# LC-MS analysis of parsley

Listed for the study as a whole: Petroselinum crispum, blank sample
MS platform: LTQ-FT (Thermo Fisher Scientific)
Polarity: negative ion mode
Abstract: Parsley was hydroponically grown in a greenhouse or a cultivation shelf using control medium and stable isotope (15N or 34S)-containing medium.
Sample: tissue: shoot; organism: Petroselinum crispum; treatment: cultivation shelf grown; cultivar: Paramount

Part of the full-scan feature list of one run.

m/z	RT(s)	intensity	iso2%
269.1029	2235	3.3e4	-
519.1722	2235	3.1e4	-
803.2978	2235	2.7e4	-
897.3612	2235	2.6e4	-
731.2612	2235	2.4e4	-
535.1668	2237	1.2e5	-
437.1220	2237	9.3e4	26
804.2391	2237	5.4e4	-
839.2752	2237	2.4e4	-
899.3773	2239	4.5e4	-
907.3455	2239	3.7e4	-
967.4036	2239	3.2e4	-
907.3093	2239	3.0e4	33
531.1123	2239	2.9e4	-
552.7601	2239	2.4e4	-
839.3194	2239	2.2e4	-
725.2144	2239	2.1e4	-
757.2566	2241	7.3e4	-
427.1821	2241	5.2e4	-
519.2449	2241	3.6e4	-
690.9372	2241	2.9e4	-
552.7529	2241	2.5e4	-
911.3775	2241	2.2e4	-
861.3038	2244	9.2e4	-
756.2543	2244	8.3e4	-
613.2350	2244	4.8e4	-
687.1961	2244	4.5e4	-
661.2923	2244	2.6e4	-
845.3454	2246	3.8e4	-
509.1513	2248	6.9e4	-
787.3032	2248	6.2e4	-
517.1564	2248	3.4e4	-
661.2348	2249	4.7e4	-
801.2464	2249	3.1e4	-
421.1650	2249	3.1e4	-
335.1347	2251	7.8e4	-
680.2019	2251	4.6e4	-
614.1719	2251	2.2e4	-
354.1016	2253	1.2e5	-
1097.3008	2253	5.6e4	18
799.2098	2253	4.4e4	-
361.0962	2254	7.6e4	-
799.3615	2254	3.0e4	-
1157.3591	2254	2.9e4	-
993.3831	2254	2.5e4	-
939.3721	2254	2.2e4	-
1057.2529	2254	2.2e4	-
1050.2582	2256	6.2e4	18
879.3325	2256	5.4e4	-
872.3381	2256	4.7e4	-
853.3723	2256	3.9e4	-
1031.2901	2256	3.8e4	-
818.3285	2256	3.8e4	-
580.2249	2256	3.0e4	-
825.3220	2256	2.4e4	-
690.9515	2256	2.4e4	-
517.2292	2258	1.2e5	-
843.3297	2258	1.1e5	14
789.3190	2258	1.0e5	12
1159.3744	2258	8.9e4	19
1213.3851	2258	7.0e4	32
463.2187	2258	6.2e4	-
923.3773	2258	3.4e4	-
794.3281	2258	3.2e4	-
977.3891	2258	2.9e4	-
698.1539	2258	2.6e4	-
651.2507	2258	2.2e4	-
1155.3057	2260	3.1e4	-
785.2514	2260	3.0e4	-
775.3608	2260	2.9e4	-
801.3224	2260	2.8e4	-
955.4036	2260	2.6e4	-
695.6474	2262	7.0e4	-
899.3770	2262	5.8e4	-
1233.3545	2262	5.0e4	18
875.4132	2262	3.7e4	-
901.3940	2262	2.7e4	-
1043.2254	2262	2.2e4	-
1131.3439	2262	2.2e4	-
439.2184	2264	9.8e4	-
1133.3235	2264	4.5e4	-
502.2145	2264	2.3e4	-
1089.3325	2266	7.0e4	-
393.1766	2266	5.6e4	-
877.3923	2266	5.6e4	-
863.2981	2266	5.0e4	14
761.2876	2266	3.1e4	-
831.3504	2266	3.1e4	-
829.2197	2270	1.1e5	10
771.1987	2270	9.6e4	11
763.2666	2270	6.8e4	13
427.1821	2270	2.7e4	-
1051.2961	2270	2.2e4	-
713.3023	2270	2.2e4	-
655.2606	2272	3.7e4	-
759.2718	2274	6.0e4	-
523.2037	2274	4.5e4	-
495.2083	2276	3.5e4	-
531.1720	2276	3.0e4	-
501.1617	2276	3.0e4	-
599.1619	2276	2.5e4	-
577.1776	2276	2.4e4	-
435.1872	2278	6.7e4	-
433.1717	2278	6.6e4	-
385.1141	2278	2.9e4	-
503.1772	2280	4.6e4	-
1051.2595	2280	4.5e4	-
971.3784	2280	2.8e4	-
1159.3387	2282	6.0e4	19
563.1617	2282	2.3e4	-
1223.3913	2286	3.3e4	31
1111.2813	2286	2.1e4	-
613.2136	2287	3.5e4	-
873.3978	2287	3.0e4	-
607.2608	2287	2.5e4	-
1032.2750	2287	2.3e4	-
725.6576	2289	1.1e5	-
1451.3239	2289	1.0e5	27
1187.3700	2289	2.5e4	-
465.2342	2289	2.3e4	-
1088.2414	2291	1.0e5	-
1263.3666	2291	8.2e4	26
1191.4008	2291	3.8e4	-
614.1753	2291	3.0e4	-
690.9451	2291	2.8e4	-
561.1250	2291	2.6e4	-
1089.3324	2292	5.0e4	16
1031.2723	2292	4.5e4	-
873.3403	2292	2.3e4	-
363.1660	2294	8.3e4	-
1061.3023	2294	3.3e4	-
1023.4301	2294	2.5e4	-
803.3919	2296	7.3e4	-
699.2506	2296	7.0e4	-
825.3400	2296	6.1e4	-
315.1085	2296	5.7e4	-
947.2136	2296	4.4e4	-
925.4508	2296	3.9e4	-
1053.2756	2296	3.6e4	-
502.2144	2296	3.1e4	-
475.1951	2296	2.8e4	-
485.2151	2296	2.5e4	-
573.2402	2296	2.4e4	-
759.2543	2296	2.1e4	-
775.3602	2298	7.9e4	-
745.3316	2300	9.9e4	8
937.4500	2300	9.1e4	13
483.2086	2300	6.5e4	-
947.4342	2300	3.1e4	-
923.4346	2300	2.9e4	-
469.1353	2300	2.3e4	-
477.1614	2302	4.2e4	-
685.2745	2302	4.0e4	-
791.3349	2302	2.5e4	-
761.3448	2302	2.2e4	-
827.1892	2302	2.2e4	-
305.1064	2304	9.5e4	-
565.2503	2304	6.0e4	-
663.2506	2304	2.9e4	-
614.1846	2304	2.5e4	-
549.1828	2304	2.3e4	-
221.0490	2306	6.7e4	-
527.1628	2306	4.2e4	-
633.2226	2306	2.8e4	-
495.1144	2306	2.2e4	-
691.2999	2306	2.1e4	-
713.3025	2308	3.1e4	-
693.3160	2308	2.7e4	-
493.1563	2308	2.7e4	-
501.1616	2308	2.6e4	-
715.3181	2309	5.4e4	-
655.2243	2309	4.3e4	-
609.2587	2309	4.0e4	-
719.2797	2309	3.5e4	-
459.1508	2309	2.6e4	-
379.1610	2309	2.5e4	-
885.4344	2309	2.2e4	-
551.1772	2309	2.2e4	-
549.1650	2311	5.6e4	-
563.1617	2311	3.0e4	-
789.3188	2311	2.1e4	-
659.2917	2313	8.5e4	-
489.0152	2313	3.8e4	-
487.0183	2313	3.6e4	-
563.2346	2313	2.5e4	-
221.0490	2315	6.9e4	9
1127.3267	2315	3.1e4	-
1021.2660	2316	6.7e4	11
739.3026	2316	5.5e4	-
432.1957	2316	3.5e4	-
633.2435	2318	6.6e4	-
845.2150	2318	2.7e4	-
411.1871	2320	1.0e5	-
911.3981	2320	2.3e4	-
460.1283	2320	2.3e4	-
729.2643	2320	2.2e4	-
499.2033	2322	1.1e5	-
909.4186	2322	5.2e4	-
919.4023	2322	2.7e4	-
355.1034	2325	4.0e4	-
